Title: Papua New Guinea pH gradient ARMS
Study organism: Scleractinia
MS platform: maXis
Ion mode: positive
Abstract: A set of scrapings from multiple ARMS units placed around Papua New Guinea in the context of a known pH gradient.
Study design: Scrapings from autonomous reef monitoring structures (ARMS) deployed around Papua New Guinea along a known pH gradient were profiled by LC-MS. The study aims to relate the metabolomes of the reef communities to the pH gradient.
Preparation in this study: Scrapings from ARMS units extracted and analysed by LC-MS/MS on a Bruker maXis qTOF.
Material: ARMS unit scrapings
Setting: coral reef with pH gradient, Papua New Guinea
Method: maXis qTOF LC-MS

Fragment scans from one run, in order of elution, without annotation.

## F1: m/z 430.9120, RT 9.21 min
158.964 (100.0),
226.950 (25.6),
429.331 (14.8),
121.098 (14.6),
90.978 (14.3),
275.124 (11.7),
203.053 (10.4),
176.974 (9.0),
147.037 (8.6),
363.256 (8.4),
393.299 (8.4),
429.185 (8.4),
429.264 (8.2),
373.296 (7.4),
166.892 (7.0),
351.178 (7.0),
204.992 (6.8),
178.915 (6.6)

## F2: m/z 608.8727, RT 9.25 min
200.950 (100.0),
336.929 (45.2),
226.947 (24.6),
227.959 (17.3),
404.915 (17.3),
242.947 (15.9),
158.967 (13.4),
515.247 (13.4),
306.912 (12.6),
227.032 (12.4),
243.930 (12.2),
243.952 (11.5),
242.924 (11.2),
362.919 (10.1),
378.937 (10.1),
273.144 (9.6),
446.906 (9.1),
594.285 (8.9)

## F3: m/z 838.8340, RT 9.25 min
430.921 (100.0),
226.949 (41.6),
362.929 (32.5),
498.895 (24.6),
566.892 (14.3),
499.908 (12.6),
488.916 (11.2),
332.274 (11.0),
395.300 (10.8),
395.882 (10.8),
221.986 (10.4),
450.295 (10.4),
431.412 (10.3),
692.872 (10.3),
265.963 (9.7),
351.034 (9.3),
364.935 (9.1),
421.912 (8.9)

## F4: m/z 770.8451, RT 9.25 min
226.950 (100.0),
362.928 (53.8),
430.912 (40.8),
184.072 (31.3),
294.943 (31.3),
158.964 (25.0),
363.942 (23.4),
498.911 (17.6),
627.889 (15.3),
432.921 (14.2),
227.953 (13.7),
200.949 (12.6),
414.264 (11.9),
288.910 (11.7),
537.884 (11.7),
566.882 (11.7),
362.832 (11.5),
401.245 (11.5)

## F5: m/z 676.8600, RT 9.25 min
200.951 (100.0),
336.929 (47.4),
393.294 (19.5),
267.995 (19.2),
265.958 (16.8),
268.928 (16.8),
472.904 (15.7),
343.940 (15.2),
405.855 (14.6),
310.935 (14.1),
575.350 (13.5),
226.954 (13.3),
642.413 (13.3),
401.848 (13.0),
404.914 (12.7),
201.952 (12.5),
421.920 (12.5),
430.925 (12.5)

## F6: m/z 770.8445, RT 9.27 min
226.952 (100.0),
362.930 (48.4),
430.913 (28.1),
294.938 (19.7),
566.897 (13.6),
582.877 (12.7),
619.966 (12.1),
123.938 (11.4),
363.930 (11.4),
613.304 (11.2),
242.921 (11.0),
277.143 (10.8),
634.816 (10.8),
158.969 (10.6),
393.305 (10.6),
634.861 (10.4),
184.074 (9.9),
309.897 (9.7)

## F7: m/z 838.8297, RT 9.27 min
430.914 (100.0),
362.925 (90.1),
226.952 (48.2),
294.940 (33.7),
498.899 (29.4),
242.934 (24.8),
217.111 (22.1),
432.919 (21.8),
158.972 (19.5),
227.957 (19.1),
311.929 (19.1),
393.301 (18.2),
780.805 (18.2),
430.797 (17.8),
431.918 (17.8),
448.924 (17.8),
744.843 (17.5),
447.904 (17.2)

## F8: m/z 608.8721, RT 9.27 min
200.952 (100.0),
336.928 (41.9),
226.946 (17.0),
158.957 (15.9),
116.056 (11.0),
249.152 (11.0),
242.933 (10.6),
197.974 (9.9),
201.964 (9.9),
227.945 (9.9),
237.158 (9.9),
174.955 (9.1),
184.071 (9.1),
263.198 (9.1),
307.212 (9.0),
466.856 (9.0),
409.307 (8.8),
255.255 (8.6)

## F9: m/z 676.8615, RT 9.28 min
200.949 (100.0),
336.928 (55.6),
226.950 (44.7),
404.911 (30.3),
268.942 (14.1),
117.091 (13.5),
338.949 (13.0),
283.229 (12.2),
334.688 (11.7),
309.130 (11.5),
149.096 (10.9),
307.170 (10.9),
358.249 (10.9),
474.204 (10.7),
658.664 (10.3),
229.981 (10.2),
265.970 (9.8),
504.280 (9.8)

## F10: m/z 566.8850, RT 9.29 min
226.951 (100.0),
158.964 (49.3),
228.954 (11.0),
227.952 (10.8),
133.109 (7.0),
176.149 (7.0),
249.161 (6.7),
362.922 (6.7),
556.974 (6.4),
107.089 (6.3),
298.908 (6.0),
221.133 (5.9),
277.195 (5.9),
314.192 (5.9),
147.129 (5.8),
297.192 (5.8),
392.452 (5.8),
198.952 (5.5)

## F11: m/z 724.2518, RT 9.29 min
683.233 (100.0),
684.233 (71.1),
685.234 (55.9),
336.922 (28.2),
226.949 (27.8),
393.296 (21.0),
685.424 (16.1),
682.996 (15.5),
686.231 (15.2),
430.918 (14.8),
364.278 (14.3),
391.179 (13.9),
435.165 (13.7),
409.117 (12.1),
313.269 (11.5),
158.967 (11.0),
608.865 (10.8),
407.207 (10.6)

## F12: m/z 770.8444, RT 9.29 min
226.949 (100.0),
362.923 (52.7),
430.913 (31.4),
294.931 (19.0),
184.073 (18.6),
336.934 (14.1),
154.042 (12.6),
296.931 (12.4),
159.138 (11.6),
459.343 (11.4),
242.924 (11.2),
431.916 (11.2),
400.233 (10.9),
276.933 (10.3),
158.972 (9.9),
364.935 (9.9),
413.258 (9.9),
421.225 (9.9)

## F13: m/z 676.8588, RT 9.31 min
404.914 (100.0),
472.906 (66.9),
336.924 (58.6),
226.945 (47.6),
430.908 (43.5),
200.948 (37.2),
265.959 (31.7),
434.330 (20.7),
447.927 (20.0),
540.893 (20.0),
227.944 (19.3),
227.971 (19.3),
650.849 (19.3),
308.160 (19.0),
305.177 (18.3),
337.917 (17.6),
658.702 (16.9),
172.118 (16.2)

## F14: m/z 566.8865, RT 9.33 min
226.951 (100.0),
158.965 (46.6),
227.959 (14.6),
294.944 (10.7),
228.946 (9.7),
397.476 (9.4),
152.159 (8.8),
183.119 (8.6),
321.206 (7.8),
363.185 (7.8),
366.904 (7.8),
159.965 (7.7),
91.979 (7.4),
299.028 (7.4),
236.127 (7.1),
352.920 (6.9),
525.184 (6.9),
366.173 (6.3)

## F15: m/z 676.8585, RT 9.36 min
404.915 (100.0),
200.952 (86.2),
336.928 (65.7),
473.912 (40.5),
226.951 (32.5),
472.910 (26.3),
447.891 (24.2),
430.916 (21.8),
158.967 (20.1),
540.895 (20.1),
472.982 (19.4),
266.973 (18.0),
106.948 (17.0),
401.932 (17.0),
515.465 (17.0),
608.871 (15.2),
674.458 (15.2),
446.904 (14.5)

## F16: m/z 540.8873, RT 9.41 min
200.951 (100.0),
58.918 (18.1),
283.288 (15.6),
174.952 (15.3),
277.177 (15.3),
310.937 (12.6),
201.952 (12.1),
471.263 (11.9),
295.078 (11.6),
201.003 (11.4),
129.989 (10.9),
226.948 (10.2),
201.175 (10.0),
378.923 (9.5),
537.573 (9.3),
243.938 (9.1),
158.972 (8.6),
306.896 (7.4)

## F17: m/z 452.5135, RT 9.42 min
452.519 (100.0),
301.143 (12.6),
228.268 (11.6),
200.955 (10.9),
259.234 (9.5),
224.084 (8.4),
287.052 (8.4),
385.128 (8.4),
316.198 (8.2),
158.956 (7.8),
450.382 (6.9),
450.289 (5.5),
450.242 (4.2),
449.200 (3.8)

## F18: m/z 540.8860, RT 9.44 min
200.951 (100.0),
226.954 (23.6),
538.857 (13.2),
310.924 (12.2),
282.311 (11.2),
315.162 (10.4),
315.905 (10.0),
336.930 (9.8),
142.938 (9.6),
90.978 (9.2),
202.952 (9.2),
158.964 (9.0),
475.268 (9.0),
525.433 (8.8),
201.956 (8.6),
264.267 (8.6),
227.962 (7.9),
239.967 (7.5)

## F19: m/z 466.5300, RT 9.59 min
466.535 (100.0),
158.959 (13.7),
245.971 (5.8),
129.984 (5.6),
265.958 (5.6),
393.135 (5.6),
90.976 (5.5),
214.251 (5.5),
447.306 (5.0),
242.275 (4.9),
194.930 (4.7),
382.915 (4.5),
123.082 (4.2),
226.951 (4.1),
451.339 (4.1),
378.139 (3.7),
464.511 (3.5),
409.190 (3.4)

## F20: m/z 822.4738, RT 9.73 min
822.486 (100.0),
226.950 (43.3),
532.868 (18.4),
155.101 (13.6),
223.096 (13.4),
621.849 (13.2),
148.967 (12.9),
362.924 (12.7),
478.890 (12.7),
294.932 (12.4),
420.906 (12.2),
242.933 (11.5),
386.133 (11.2),
532.836 (11.2),
404.925 (11.0),
364.190 (10.8),
265.975 (10.5),
380.918 (10.5)

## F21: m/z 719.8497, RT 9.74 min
226.949 (100.0),
243.937 (41.0),
310.926 (36.5),
242.923 (28.2),
294.939 (27.1),
158.964 (20.0),
362.929 (18.6),
347.310 (16.1),
717.486 (15.0),
421.893 (14.4),
699.588 (14.1),
447.953 (13.9),
336.926 (13.5),
379.804 (12.8),
566.885 (12.8),
363.928 (12.6),
446.902 (12.6),
648.567 (12.6)

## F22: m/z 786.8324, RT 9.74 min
226.950 (100.0),
582.880 (30.2),
219.174 (27.6),
362.925 (26.6),
401.955 (23.7),
583.874 (22.4),
200.950 (18.8),
514.861 (18.8),
354.157 (18.2),
363.928 (17.9),
430.925 (17.9),
379.917 (17.2),
447.894 (17.2),
336.923 (16.9),
783.635 (16.9),
310.931 (16.6),
589.844 (16.2),
259.914 (15.9)

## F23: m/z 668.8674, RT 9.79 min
226.950 (100.0),
430.919 (34.1),
466.534 (25.2),
362.924 (20.0),
634.880 (16.6),
158.960 (11.9),
378.904 (11.6),
498.897 (11.6),
227.962 (11.4),
352.283 (11.2),
602.252 (11.2),
465.247 (11.0),
129.982 (10.8),
394.982 (10.8),
532.449 (10.3),
404.928 (9.9),
271.980 (9.7),
401.938 (9.5)

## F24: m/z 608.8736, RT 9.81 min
200.950 (100.0),
336.925 (21.2),
158.960 (15.1),
226.945 (15.1),
265.960 (11.1),
201.958 (9.3),
242.925 (8.2),
347.253 (7.0),
471.288 (7.0),
123.025 (6.7),
296.172 (6.7),
270.973 (6.6),
494.854 (6.6),
175.958 (6.3),
197.980 (6.3),
536.285 (6.3),
337.926 (6.2),
136.004 (6.1)

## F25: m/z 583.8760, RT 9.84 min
226.949 (100.0),
243.940 (53.8),
158.966 (44.8),
336.930 (34.8),
174.936 (30.0),
242.920 (19.7),
159.967 (17.9),
311.977 (17.6),
362.919 (17.6),
231.122 (16.9),
360.277 (16.6),
415.205 (16.2),
367.181 (15.9),
265.957 (15.5),
580.130 (15.5),
409.285 (15.2),
581.370 (15.2),
132.958 (14.8)

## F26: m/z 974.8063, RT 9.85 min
430.914 (100.0),
226.950 (83.0),
566.890 (67.2),
498.903 (60.1),
362.926 (46.6),
634.875 (40.6),
431.916 (21.4),
567.006 (16.3),
466.537 (15.0),
294.941 (14.3),
417.912 (14.3),
568.917 (14.0),
770.463 (13.5),
338.076 (13.3),
430.029 (12.8),
570.884 (12.8),
158.965 (12.3),
702.876 (12.1)

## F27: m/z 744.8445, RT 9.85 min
472.903 (100.0),
336.927 (75.0),
226.951 (68.5),
540.898 (56.2),
469.918 (45.6),
200.954 (39.0),
404.920 (38.0),
362.935 (34.9),
608.883 (34.6),
430.912 (29.4),
566.898 (28.1),
381.184 (20.9),
413.170 (19.9),
735.854 (19.5),
742.558 (18.8),
742.610 (18.8),
218.922 (18.5),
230.011 (17.8)

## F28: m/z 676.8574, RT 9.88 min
336.929 (100.0),
404.916 (70.1),
472.899 (53.9),
226.952 (45.0),
362.929 (28.9),
540.896 (25.3),
474.941 (24.2),
401.941 (22.3),
265.971 (22.0),
294.944 (21.4),
268.941 (20.3),
615.586 (19.8),
629.592 (18.4),
582.880 (18.1),
430.922 (17.3),
582.243 (16.8),
650.852 (16.2),
541.889 (15.9)

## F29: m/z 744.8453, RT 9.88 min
336.926 (100.0),
200.952 (76.0),
226.950 (54.6),
404.927 (31.7),
514.894 (27.1),
265.964 (24.0),
324.994 (18.8),
294.944 (14.2),
338.931 (14.2),
158.964 (13.9),
333.944 (13.7),
592.929 (12.9),
474.919 (12.6),
306.163 (12.4),
362.925 (12.4),
741.569 (12.4),
650.864 (12.1),
401.940 (11.9)

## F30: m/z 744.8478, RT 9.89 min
472.906 (100.0),
401.940 (56.5),
404.917 (47.9),
226.950 (37.2),
336.930 (33.2),
200.953 (26.2),
608.877 (25.9),
174.083 (22.9),
431.918 (22.6),
540.894 (22.3),
430.914 (20.6),
265.895 (20.3),
474.985 (18.3),
406.899 (17.6),
310.904 (17.3),
338.929 (16.9),
651.858 (16.9),
516.953 (16.3)

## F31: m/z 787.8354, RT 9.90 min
226.952 (100.0),
514.897 (46.9),
243.941 (40.0),
430.916 (39.4),
200.954 (38.8),
378.921 (29.9),
362.926 (27.8),
498.904 (21.2),
311.097 (19.1),
228.962 (18.8),
379.916 (18.8),
404.907 (18.3),
785.713 (18.3),
310.929 (17.4),
294.964 (16.8),
518.334 (16.8),
472.920 (16.2),
515.875 (15.9)

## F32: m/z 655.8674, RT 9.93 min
226.952 (100.0),
518.339 (41.3),
524.331 (22.4),
430.922 (20.3),
197.982 (19.8),
653.410 (19.5),
381.918 (17.1),
227.960 (16.8),
268.957 (16.8),
631.201 (15.9),
319.912 (15.6),
158.966 (15.3),
174.934 (15.0),
466.813 (14.7),
472.900 (14.7),
537.912 (14.7),
391.266 (14.5),
404.918 (14.5)

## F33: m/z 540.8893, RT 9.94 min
200.951 (100.0),
226.950 (22.0),
129.989 (15.0),
132.988 (15.0),
242.920 (14.3),
160.965 (13.6),
253.103 (13.6),
277.132 (13.2),
150.125 (12.0),
282.311 (12.0),
446.888 (11.1),
184.909 (10.9),
498.311 (10.9),
265.955 (10.7),
158.961 (10.2),
475.332 (10.2),
216.915 (9.5),
250.872 (9.5)

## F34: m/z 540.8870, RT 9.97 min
200.952 (100.0),
265.960 (19.6),
226.946 (17.9),
367.089 (12.0),
246.266 (11.5),
466.849 (11.5),
318.797 (11.3),
173.075 (11.1),
174.952 (11.1),
197.973 (10.9),
227.952 (10.9),
357.159 (10.7),
158.965 (10.5),
276.125 (10.3),
203.002 (10.1),
539.332 (10.1),
140.962 (9.9),
538.343 (9.9)

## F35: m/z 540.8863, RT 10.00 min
200.950 (100.0),
226.948 (54.2),
150.122 (18.4),
514.445 (18.4),
242.937 (17.2),
129.984 (16.7),
198.928 (16.7),
188.779 (16.4),
243.062 (16.1),
158.961 (15.8),
254.284 (15.3),
256.291 (14.7),
294.862 (14.7),
174.959 (14.4),
201.948 (14.1),
499.265 (13.8),
494.376 (13.6),
238.956 (13.3)

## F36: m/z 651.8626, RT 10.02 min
226.950 (100.0),
200.951 (26.8),
243.938 (23.9),
216.920 (22.0),
378.898 (19.6),
158.962 (18.8),
294.935 (17.8),
299.057 (17.8),
242.918 (17.2),
310.921 (16.4),
291.163 (15.1),
621.425 (14.6),
343.234 (14.3),
263.187 (14.1),
265.960 (14.1),
566.865 (13.5),
605.905 (12.5),
129.984 (12.2)

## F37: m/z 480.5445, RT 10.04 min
480.551 (100.0),
414.115 (7.6),
253.141 (6.7),
129.984 (6.5),
391.170 (6.1),
371.177 (5.9),
435.239 (5.5),
213.197 (5.3),
435.492 (5.3),
161.061 (5.1),
281.011 (5.1),
121.060 (4.8),
158.969 (4.7),
227.256 (4.7),
255.928 (4.7),
249.113 (4.6),
440.281 (4.2),
421.285 (4.0)

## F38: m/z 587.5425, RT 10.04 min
226.949 (100.0),
200.952 (76.2),
158.962 (57.4),
265.967 (54.0),
336.930 (40.9),
129.989 (39.2),
162.938 (35.8),
385.179 (33.0),
232.898 (31.2),
278.189 (31.2),
524.835 (30.1),
337.931 (27.8),
243.951 (26.7),
244.841 (26.1),
514.464 (26.1),
216.925 (24.4),
518.331 (23.9),
585.289 (22.2)

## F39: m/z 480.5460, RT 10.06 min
480.552 (100.0),
256.294 (12.6),
125.096 (8.5),
128.958 (8.4),
243.938 (7.4),
271.314 (7.4),
301.125 (7.0),
311.055 (5.7),
95.087 (5.6),
299.160 (5.6),
343.167 (5.6),
129.991 (5.2),
214.255 (5.2),
226.947 (5.2),
345.187 (5.2),
477.352 (5.0),
230.063 (4.6),
267.124 (4.4)

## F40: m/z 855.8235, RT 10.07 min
226.948 (100.0),
447.905 (29.6),
362.916 (27.1),
582.881 (26.6),
430.924 (21.9),
242.929 (18.9),
243.939 (17.9),
514.871 (17.9),
310.929 (16.7),
398.231 (16.7),
446.888 (16.7),
378.909 (16.4),
537.894 (15.9),
268.936 (15.4),
540.871 (14.4),
608.864 (14.4),
704.859 (13.4),
294.932 (13.2)

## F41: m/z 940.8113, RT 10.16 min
226.950 (100.0),
498.903 (28.2),
769.337 (27.0),
391.914 (26.1),
294.928 (25.7),
511.309 (22.8),
906.799 (22.8),
432.904 (22.4),
666.811 (22.4),
176.974 (22.0),
802.820 (21.6),
937.753 (21.6),
734.835 (21.2),
872.612 (20.3),
158.966 (19.9),
871.819 (19.9),
569.888 (19.5),
531.861 (18.7)

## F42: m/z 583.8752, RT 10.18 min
226.950 (100.0),
243.944 (35.9),
200.948 (35.4),
158.966 (31.3),
242.917 (25.4),
205.123 (17.0),
353.092 (16.8),
310.897 (15.4),
459.903 (14.6),
379.814 (14.3),
217.154 (14.1),
492.908 (13.5),
294.931 (13.0),
400.892 (12.4),
215.130 (11.6),
155.093 (11.1),
353.904 (11.1),
420.818 (11.1)

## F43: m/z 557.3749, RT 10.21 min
489.388 (100.0),
490.396 (37.6),
226.949 (32.5),
158.965 (26.4),
227.952 (21.3),
216.925 (21.0),
407.410 (13.3),
489.280 (13.3),
488.347 (12.9),
334.231 (12.6),
218.922 (12.4),
337.094 (12.4),
491.383 (12.2),
265.961 (11.2),
216.979 (10.5),
437.337 (10.5),
491.232 (10.0),
233.077 (9.6)

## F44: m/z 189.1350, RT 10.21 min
134.096 (100.0),
175.112 (30.9),
174.118 (29.4),
135.100 (26.0),
149.117 (25.7),
160.107 (25.4),
150.122 (24.3),
189.134 (19.7),
148.110 (13.7),
132.082 (10.9),
171.085 (4.6)

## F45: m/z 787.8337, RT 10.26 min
226.950 (100.0),
430.917 (38.9),
447.904 (30.7),
158.963 (26.6),
379.916 (25.4),
378.914 (21.6),
310.930 (20.2),
362.933 (18.4),
631.515 (18.4),
665.330 (17.8),
129.991 (17.2),
446.897 (17.0),
516.893 (17.0),
785.448 (16.4),
227.958 (16.1),
244.924 (16.1),
336.913 (16.1),
237.107 (15.5)

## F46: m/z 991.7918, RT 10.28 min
226.950 (100.0),
362.919 (27.7),
430.908 (25.7),
158.960 (24.2),
583.888 (23.5),
634.865 (16.8),
472.911 (15.1),
447.915 (14.9),
514.888 (14.9),
265.955 (13.7),
430.948 (13.5),
719.839 (13.5),
809.867 (13.5),
391.158 (13.3),
651.869 (13.3),
585.313 (13.1),
582.880 (12.9),
401.958 (12.4)

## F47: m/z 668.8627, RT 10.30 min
226.951 (100.0),
362.931 (38.0),
294.934 (20.5),
498.897 (17.6),
222.238 (17.1),
635.871 (16.6),
403.229 (15.4),
462.872 (14.1),
532.061 (13.9),
395.118 (13.7),
431.924 (13.4),
304.962 (13.2),
665.396 (13.2),
158.967 (12.9),
521.991 (12.7),
431.915 (12.4),
423.319 (12.2),
623.886 (12.2)

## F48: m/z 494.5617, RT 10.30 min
494.566 (100.0),
492.550 (10.2),
367.979 (7.9),
270.320 (7.4),
226.951 (7.3),
307.218 (6.6),
207.136 (6.3),
226.900 (6.3),
205.084 (6.1),
357.153 (6.0),
123.044 (5.7),
162.941 (5.7),
219.066 (5.7),
184.887 (5.4),
360.372 (5.2),
158.957 (5.0),
439.281 (4.9),
216.930 (4.8)

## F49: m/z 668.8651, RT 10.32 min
226.948 (100.0),
430.917 (76.0),
362.928 (48.5),
158.966 (39.1),
566.891 (24.2),
227.951 (16.7),
394.885 (16.7),
378.906 (15.5),
464.894 (14.4),
573.141 (13.9),
257.978 (13.6),
460.903 (13.2),
242.921 (12.5),
294.948 (12.2),
336.942 (12.0),
598.851 (12.0),
313.058 (11.5),
393.301 (11.3)

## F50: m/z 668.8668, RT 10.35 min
226.954 (100.0),
158.963 (58.2),
294.937 (54.1),
430.915 (38.7),
362.926 (36.0),
635.891 (33.6),
393.293 (30.5),
566.904 (28.4),
465.222 (28.1),
394.888 (23.3),
498.919 (23.3),
462.867 (20.2),
362.720 (18.5),
570.871 (17.8),
336.943 (17.5),
395.317 (17.5),
283.115 (17.1),
259.903 (16.8)

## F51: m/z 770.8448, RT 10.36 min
226.951 (100.0),
362.927 (68.9),
430.915 (46.6),
498.894 (24.9),
158.966 (24.2),
227.952 (18.2),
294.939 (17.4),
363.932 (12.4),
431.928 (7.6),
364.922 (6.6),
458.872 (6.2),
328.928 (6.1),
184.077 (6.0),
671.568 (6.0),
570.895 (5.6),
355.167 (5.5),
469.907 (5.4),
566.881 (5.1)

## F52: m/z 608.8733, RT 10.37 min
200.952 (100.0),
226.955 (39.0),
336.931 (12.6),
605.989 (9.2),
366.901 (9.1),
337.922 (7.5),
201.963 (6.7),
243.946 (6.7),
378.903 (6.7),
268.952 (6.2),
187.111 (6.1),
283.259 (5.9),
605.489 (5.9),
202.936 (5.8),
474.898 (5.8),
430.922 (5.7),
158.964 (5.4),
244.945 (5.4)

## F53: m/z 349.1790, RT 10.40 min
230.071 (100.0),
138.992 (95.4),
180.070 (92.3),
216.046 (73.8),
307.299 (73.8),
205.033 (70.8),
293.127 (61.5)

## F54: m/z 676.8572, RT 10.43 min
404.922 (100.0),
544.325 (47.2),
158.967 (44.3),
336.932 (42.3),
472.906 (41.0),
265.965 (33.4),
226.956 (30.5),
200.953 (26.2),
469.919 (25.2),
447.902 (24.9),
158.018 (23.9),
650.904 (22.6),
582.878 (21.0),
612.328 (20.7),
402.947 (20.0),
608.908 (20.0),
362.928 (19.7),
311.933 (18.4)

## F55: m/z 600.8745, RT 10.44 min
226.950 (100.0),
430.921 (67.5),
362.929 (45.2),
158.965 (38.8),
294.947 (23.1),
200.952 (22.1),
326.896 (16.5),
216.934 (15.5),
243.945 (15.5),
544.344 (15.0),
237.110 (14.7),
558.119 (14.7),
192.999 (14.5),
298.922 (14.5),
121.101 (14.2),
184.918 (14.0),
498.905 (13.2),
434.898 (12.9)

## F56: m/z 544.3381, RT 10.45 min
544.341 (100.0),
200.954 (14.3),
223.999 (9.4),
140.964 (9.1),
196.969 (8.6),
468.232 (8.5),
243.948 (7.8),
501.226 (7.8),
226.942 (7.2),
457.408 (6.8),
158.961 (6.4),
350.310 (6.4),
353.023 (5.9),
226.966 (5.7),
133.981 (5.5),
542.481 (5.5),
322.848 (4.7),
190.927 (4.2)

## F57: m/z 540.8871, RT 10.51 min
200.949 (100.0),
226.950 (24.1),
129.984 (19.8),
265.981 (14.9),
203.025 (14.5),
204.024 (14.2),
352.387 (13.7),
239.961 (13.3),
345.077 (13.0),
159.969 (12.0),
197.978 (12.0),
227.951 (11.8),
311.948 (11.8),
538.570 (11.6),
505.310 (11.3),
132.103 (11.1),
201.957 (11.1),
158.962 (10.8)

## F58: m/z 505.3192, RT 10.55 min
437.340 (100.0),
438.341 (40.8),
226.956 (22.8),
503.452 (21.7),
437.384 (16.3),
268.061 (12.6),
503.505 (12.4),
159.968 (11.3),
242.193 (11.1),
502.361 (10.8),
158.964 (10.4),
437.185 (10.0),
355.118 (9.8),
439.347 (9.8),
503.177 (9.5),
198.958 (9.3),
301.221 (9.3),
203.103 (8.7)

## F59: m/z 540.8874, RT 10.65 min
200.951 (100.0),
336.927 (43.7),
265.963 (36.3),
502.486 (25.2),
129.987 (18.2),
226.951 (16.7),
503.507 (13.5),
393.315 (12.1),
277.181 (11.9),
158.959 (11.5),
198.006 (11.5),
270.979 (11.5),
539.203 (11.1),
243.945 (10.7),
267.067 (10.5),
538.583 (10.5),
484.253 (9.9),
197.970 (9.7)

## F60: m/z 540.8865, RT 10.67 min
200.949 (100.0),
129.987 (29.9),
226.945 (22.1),
197.977 (12.0),
153.008 (11.8),
282.309 (11.5),
134.998 (11.3),
158.963 (11.3),
166.100 (10.5),
268.279 (10.5),
339.086 (10.1),
140.951 (9.9),
162.049 (8.9),
363.781 (8.5),
407.204 (8.2),
503.483 (8.2),
538.220 (8.0),
201.942 (7.6)
